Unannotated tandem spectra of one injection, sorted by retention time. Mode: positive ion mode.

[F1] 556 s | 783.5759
large: 184.072 / 393.297 / 394.300 / 413.263
small: 125.002 / 135.000 / 185.077 / 186.086 / 226.945 / 292.997 / 414.267 / 415.265 / 443.319 / 446.894 / 488.863 / 764.557 / 765.562 / 766.565

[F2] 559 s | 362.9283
large: 158.964 / 226.950 / 361.239
small: 121.097 / 149.029 / 151.131 / 179.153 / 182.888 / 229.081 / 236.927 / 273.188 / 275.169 / 279.151 / 291.188 / 294.930 / 305.129 / 361.202 / 361.281

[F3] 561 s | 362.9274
large: 122.981 / 123.082 / 158.962 / 179.136 / 218.188 / 233.103 / 233.188 / 276.873 / 305.145 / 307.185 / 307.234 / 335.154 / 344.226 / 346.185 / 358.241 / 361.241

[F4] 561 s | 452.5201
large: 452.516
small: 132.989 / 184.889 / 187.895 / 191.152 / 219.097 / 229.164 / 237.021 / 245.968 / 298.070 / 330.247 / 331.152 / 333.186 / 335.209 / 340.175 / 366.221 / 403.187 / 413.251

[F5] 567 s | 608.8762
large: 200.956 / 336.926
small: 93.069 / 181.081 / 201.949 / 227.949 / 242.928 / 306.203 / 318.257 / 337.934 / 385.168 / 393.303 / 404.914 / 405.273 / 420.897 / 446.907 / 471.037 / 472.904

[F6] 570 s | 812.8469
large: 184.073 / 336.927
small: 175.029 / 185.075 / 200.950 / 227.956 / 233.925 / 332.930 / 362.936 / 404.912 / 407.235 / 447.897 / 472.887 / 609.865 / 646.867 / 757.512 / 792.586 / 810.573

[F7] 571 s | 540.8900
large: 200.953
small: 129.954 / 136.059 / 158.958 / 205.121 / 226.944 / 270.978 / 277.179 / 289.158 / 301.223 / 320.868 / 339.164 / 370.921 / 386.266 / 474.299 / 498.347 / 538.605 / 539.355

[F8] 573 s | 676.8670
large: 200.951
small: 95.084 / 211.040 / 215.104 / 226.952 / 242.842 / 268.944 / 286.278 / 296.986 / 308.230 / 333.914 / 336.928 / 337.850 / 378.909 / 404.907 / 423.191 / 468.556 / 516.910

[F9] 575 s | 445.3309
large: 107.968 / 413.300 / 445.331
small: 184.074 / 184.819 / 247.233 / 255.150 / 311.153 / 371.303 / 375.206 / 391.322 / 399.153 / 400.235 / 413.363 / 414.300 / 422.305 / 443.232 / 443.328

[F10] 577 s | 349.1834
large: 349.184
small: 105.031 / 190.160 / 193.031 / 207.909 / 293.136 / 295.153

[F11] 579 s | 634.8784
large: 226.952
small: 131.066 / 158.967 / 197.085 / 227.947 / 228.954 / 259.214 / 283.205 / 285.911 / 286.150 / 294.939 / 335.269 / 345.154 / 358.155 / 362.933 / 363.937 / 456.373 / 632.471

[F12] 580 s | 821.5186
large: 821.521
small: 121.104 / 175.950 / 184.076 / 218.910 / 226.953 / 242.939 / 311.946 / 336.922 / 410.854 / 446.345 / 448.808 / 519.296 / 519.390 / 555.348 / 613.424 / 653.246 / 818.602

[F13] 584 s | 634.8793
large: 226.950
small: 137.052 / 158.962 / 222.985 / 236.902 / 294.856 / 294.945 / 328.971 / 343.203 / 362.858 / 362.927 / 368.903 / 405.228 / 410.819 / 417.303 / 467.535 / 502.892 / 632.529

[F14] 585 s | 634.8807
large: 158.965 / 226.950 / 294.937
small: 107.965 / 227.946 / 230.930 / 235.077 / 235.186 / 237.098 / 263.156 / 264.138 / 319.301 / 362.847 / 462.873 / 463.139 / 498.813 / 508.850 / 521.284

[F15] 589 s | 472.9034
large: 200.952
small: 135.004 / 135.118 / 137.136 / 149.134 / 169.161 / 201.962 / 222.197 / 270.871 / 270.979 / 277.147 / 301.152 / 311.932 / 337.855 / 364.926 / 407.158 / 407.268 / 471.347

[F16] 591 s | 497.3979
large: 497.394
small: 109.099 / 111.041 / 121.011 / 123.043 / 157.079 / 158.961 / 173.089 / 175.952 / 215.793 / 226.865 / 226.955 / 337.246 / 377.260 / 436.201 / 460.795 / 495.313 / 495.392

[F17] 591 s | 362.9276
large: 90.975 / 121.972 / 123.113 / 149.087 / 158.086 / 158.963 / 163.109 / 184.885 / 226.954 / 230.062 / 296.105 / 361.238
small: 233.113 / 289.234 / 303.118

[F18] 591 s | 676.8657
large: 200.950 / 336.924 / 404.915
small: 93.036 / 129.990 / 245.117 / 267.119 / 268.937 / 270.964 / 305.107 / 393.297 / 405.096 / 437.188 / 472.895 / 480.538 / 640.961 / 673.516 / 674.362

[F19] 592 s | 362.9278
large: 90.973 / 107.072 / 148.116 / 158.964 / 163.150 / 182.895 / 183.111 / 208.069 / 230.058 / 240.058 / 295.105 / 301.160 / 307.140 / 331.257 / 361.247
small: 275.243 / 305.162 / 361.026

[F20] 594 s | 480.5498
large: 480.548
small: 107.971 / 109.097 / 158.960 / 190.930 / 216.926 / 226.874 / 226.946 / 228.270 / 242.292 / 251.123 / 256.305 / 261.113 / 294.132 / 320.266 / 345.141 / 362.366 / 393.196

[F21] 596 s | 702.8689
large: 226.951 / 362.928
small: 157.122 / 158.963 / 227.958 / 233.159 / 243.950 / 252.874 / 280.895 / 364.882 / 402.821 / 430.913 / 431.857 / 499.704 / 525.110 / 641.537 / 665.355 / 669.452

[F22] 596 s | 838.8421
large: 184.069 / 226.953 / 362.928 / 430.909
small: 158.964 / 227.964 / 232.907 / 258.916 / 268.964 / 326.889 / 328.897 / 353.922 / 369.907 / 405.025 / 460.245 / 498.895 / 835.627 / 836.628

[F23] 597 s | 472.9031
large: 200.954
small: 150.940 / 158.962 / 183.943 / 200.990 / 201.954 / 217.080 / 243.942 / 260.935 / 273.897 / 279.129 / 294.941 / 360.337 / 439.277 / 457.332 / 466.339 / 471.182 / 471.335

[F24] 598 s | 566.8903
large: 158.964 / 226.951
small: 90.973 / 161.020 / 175.958 / 211.090 / 227.954 / 251.131 / 282.159 / 282.286 / 284.293 / 299.018 / 303.120 / 320.856 / 357.231 / 362.937 / 381.302 / 565.315

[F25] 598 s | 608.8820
large: 200.955 / 226.953 / 231.074 / 336.927 / 404.911 / 472.902
small: 164.075 / 208.080 / 249.925 / 261.131 / 265.105 / 265.961 / 338.214 / 362.929 / 461.448 / 475.117 / 606.417 / 606.687

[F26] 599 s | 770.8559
large: 226.953 / 362.930
small: 158.963 / 216.949 / 227.950 / 282.885 / 294.939 / 308.200 / 310.209 / 316.848 / 351.223 / 420.905 / 430.911 / 486.344 / 495.857 / 514.897 / 556.172 / 600.780

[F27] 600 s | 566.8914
large: 158.965 / 226.952
small: 90.975 / 123.045 / 186.822 / 189.051 / 208.866 / 218.922 / 226.884 / 227.956 / 230.931 / 255.161 / 269.098 / 282.309 / 294.945 / 321.230 / 354.860 / 528.422

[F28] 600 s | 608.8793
large: 200.952 / 336.924
small: 129.986 / 158.962 / 201.956 / 221.088 / 222.122 / 226.956 / 227.953 / 265.964 / 266.968 / 294.942 / 340.258 / 353.269 / 368.065 / 547.494 / 549.274 / 607.362

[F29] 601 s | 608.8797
large: 200.952
small: 129.984 / 158.961 / 192.957 / 201.949 / 207.998 / 220.101 / 226.953 / 266.093 / 268.944 / 285.127 / 307.965 / 320.862 / 336.923 / 345.209 / 385.180 / 405.842 / 539.277

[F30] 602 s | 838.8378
large: 184.072 / 226.951 / 362.925 / 430.917
small: 109.100 / 158.961 / 185.074 / 200.949 / 201.949 / 294.940 / 363.288 / 368.885 / 437.866 / 498.904 / 505.853 / 515.893 / 628.902 / 777.560

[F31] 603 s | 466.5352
large: 107.965 / 466.532
small: 101.059 / 166.063 / 175.949 / 177.091 / 193.081 / 198.149 / 226.875 / 242.287 / 245.132 / 257.241 / 303.153 / 307.175 / 331.130 / 365.164 / 407.250 / 408.098

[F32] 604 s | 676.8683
large: 200.952 / 226.954 / 336.927 / 337.940
small: 107.965 / 129.981 / 135.004 / 158.967 / 255.070 / 270.869 / 270.977 / 311.079 / 381.877 / 389.341 / 404.909 / 427.219 / 610.358 / 674.536

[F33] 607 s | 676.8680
large: 200.950 / 336.922
small: 148.958 / 158.964 / 159.965 / 226.947 / 243.946 / 259.921 / 267.116 / 268.940 / 289.156 / 320.853 / 352.915 / 375.345 / 395.907 / 428.932 / 441.353 / 518.765

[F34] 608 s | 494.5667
large: 494.565
small: 121.060 / 133.085 / 139.072 / 200.873 / 223.089 / 233.910 / 270.137 / 271.122 / 271.319 / 290.793 / 300.953 / 367.148 / 382.291 / 411.292 / 418.369 / 425.207 / 492.546

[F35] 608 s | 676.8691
large: 200.951 / 336.927 / 404.916
small: 129.990 / 201.966 / 222.148 / 226.953 / 243.943 / 268.935 / 270.979 / 336.997 / 379.913 / 395.884 / 406.921 / 420.754 / 451.289 / 454.910 / 573.374

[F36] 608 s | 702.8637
large: 226.950 / 362.938
small: 158.966 / 193.086 / 216.920 / 228.963 / 286.907 / 294.932 / 322.889 / 343.890 / 363.929 / 364.897 / 369.198 / 474.936 / 503.433 / 514.893 / 609.794 / 699.502

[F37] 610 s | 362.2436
large: 362.241
small: 96.092 / 104.968 / 109.104 / 111.081 / 122.977 / 123.081 / 158.967 / 159.968 / 179.142 / 226.947 / 228.039 / 232.057 / 233.055 / 242.055 / 259.137 / 305.125 / 342.191

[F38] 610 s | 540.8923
large: 200.953
small: 123.036 / 135.002 / 158.969 / 169.060 / 201.949 / 226.952 / 265.978 / 268.951 / 294.860 / 325.035 / 335.141 / 336.081 / 339.160 / 351.147 / 395.164 / 404.364 / 441.797

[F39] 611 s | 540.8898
large: 200.951
small: 129.984 / 135.000 / 173.076 / 176.972 / 197.075 / 200.851 / 201.955 / 204.073 / 226.951 / 267.165 / 268.933 / 270.968 / 294.877 / 403.156 / 468.177 / 539.267 / 539.353

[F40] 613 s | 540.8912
large: 200.952
small: 107.963 / 133.987 / 135.001 / 149.951 / 158.961 / 181.076 / 226.953 / 252.866 / 265.963 / 269.078 / 270.978 / 294.010 / 354.278 / 471.334 / 537.822 / 538.329 / 538.593

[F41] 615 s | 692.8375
large: 226.951 / 362.922 / 420.879 / 421.904
small: 101.097 / 264.949 / 270.982 / 280.896 / 281.173 / 352.900 / 353.059 / 353.905 / 422.884 / 454.865 / 488.862 / 489.893 / 490.851 / 558.830

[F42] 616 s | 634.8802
large: 158.966 / 226.952 / 294.938
small: 190.919 / 221.130 / 223.149 / 227.957 / 232.006 / 263.121 / 265.136 / 296.962 / 333.217 / 382.934 / 429.301 / 441.116 / 496.568 / 559.399 / 631.590

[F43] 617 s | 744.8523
large: 158.964 / 200.952 / 336.930 / 404.910
small: 123.043 / 251.897 / 269.938 / 275.908 / 286.066 / 311.924 / 354.950 / 370.914 / 384.231 / 405.930 / 444.798 / 472.892 / 494.579 / 606.330

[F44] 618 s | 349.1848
large: 349.185
small: 123.076 / 153.037 / 232.054 / 291.107 / 293.144 / 294.147 / 301.106 / 305.156 / 344.101 / 345.757

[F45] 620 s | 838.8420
large: 158.963 / 184.073 / 226.953 / 362.932 / 430.915 / 431.923
small: 147.984 / 159.963 / 200.958 / 294.938 / 313.250 / 336.925 / 363.919 / 404.936 / 433.210 / 495.843 / 498.902 / 587.722

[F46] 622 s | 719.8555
large: 200.952 / 226.949 / 243.939 / 294.937 / 378.908 / 494.560
small: 162.939 / 197.975 / 244.933 / 310.927 / 362.925 / 379.917 / 422.915 / 447.896 / 462.881 / 463.892 / 472.904 / 540.357

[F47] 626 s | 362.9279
large: 90.976 / 150.124 / 158.963 / 179.145 / 220.171 / 230.062 / 240.051 / 242.058 / 273.214 / 295.109 / 314.258 / 361.197
small: 120.987 / 195.077 / 226.947 / 232.059 / 304.249 / 313.260

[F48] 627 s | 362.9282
large: 158.964 / 226.950
small: 123.113 / 179.139 / 180.153 / 193.086 / 230.061 / 231.057 / 232.057 / 242.053 / 247.209 / 269.238 / 275.135 / 305.065 / 360.210 / 360.312 / 361.165 / 361.239

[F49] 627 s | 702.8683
large: 226.950 / 294.938
small: 129.990 / 158.964 / 226.078 / 227.953 / 336.931 / 342.217 / 362.926 / 364.989 / 410.889 / 418.365 / 436.110 / 445.259 / 487.219 / 532.900 / 572.865 / 674.838

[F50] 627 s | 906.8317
large: 158.963 / 226.952 / 294.935 / 362.923 / 430.910 / 498.900 / 566.887
small: 242.922 / 368.897 / 377.114 / 379.894 / 412.844 / 438.887 / 447.908 / 479.877 / 530.866 / 734.203 / 832.603

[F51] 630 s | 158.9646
large: 145.078 / 146.083
small: 91.055 / 117.056 / 131.057 / 144.082 / 148.049 / 156.083

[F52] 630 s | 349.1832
large: 349.185
small: 216.047 / 233.159 / 235.142 / 236.199 / 261.195 / 288.231

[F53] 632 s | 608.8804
large: 200.951
small: 158.962 / 175.000 / 203.065 / 226.954 / 242.938 / 247.125 / 265.960 / 298.112 / 331.910 / 336.926 / 337.927 / 420.881 / 494.561 / 519.924 / 550.314 / 605.498 / 606.393

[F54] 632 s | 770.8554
large: 226.951 / 294.936 / 362.927 / 430.915
small: 184.073 / 200.946 / 216.926 / 249.156 / 431.919 / 432.878 / 435.164 / 439.863 / 500.879 / 524.326 / 579.851 / 599.860 / 702.480 / 767.477

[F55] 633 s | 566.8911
large: 158.965 / 226.951 / 294.940
small: 189.118 / 200.950 / 228.955 / 235.133 / 236.906 / 338.953 / 346.247 / 366.894 / 394.304 / 438.905 / 477.323 / 496.397 / 507.445 / 544.877 / 564.345

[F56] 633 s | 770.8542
large: 226.952 / 294.945 / 362.927
small: 150.127 / 158.959 / 200.952 / 227.953 / 239.955 / 301.922 / 326.905 / 362.126 / 411.016 / 416.363 / 430.916 / 445.312 / 466.536 / 557.882 / 719.725

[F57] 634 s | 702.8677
large: 158.965 / 226.952
small: 123.943 / 228.962 / 229.950 / 230.934 / 294.940 / 296.963 / 339.202 / 362.928 / 430.918 / 433.001 / 446.804 / 488.932 / 564.359 / 568.622 / 637.407 / 700.000

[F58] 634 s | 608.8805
large: 200.952
small: 127.114 / 132.985 / 158.965 / 197.985 / 201.957 / 202.972 / 226.961 / 227.944 / 268.940 / 270.978 / 336.929 / 393.285 / 475.229 / 520.593 / 547.164 / 575.395 / 606.813

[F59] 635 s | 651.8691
large: 226.953 / 243.940
small: 126.064 / 158.960 / 174.935 / 249.060 / 262.161 / 280.147 / 310.924 / 352.907 / 357.148 / 378.822 / 380.831 / 387.145 / 394.885 / 488.456 / 530.869 / 550.834

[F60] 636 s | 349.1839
large: 349.184
small: 95.092 / 136.114 / 150.131 / 188.141 / 220.925 / 228.036 / 235.132 / 263.121 / 304.179 / 337.151 / 346.715 / 347.178

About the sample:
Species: Acropora yongei
MS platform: maXis
Material: coral tissue extract
Extract: 70% methanol
Method: C18 UPLC, positive ESI, maXis Q-TOF
Title: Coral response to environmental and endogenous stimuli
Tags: coral, bleaching, growth, ontogeny
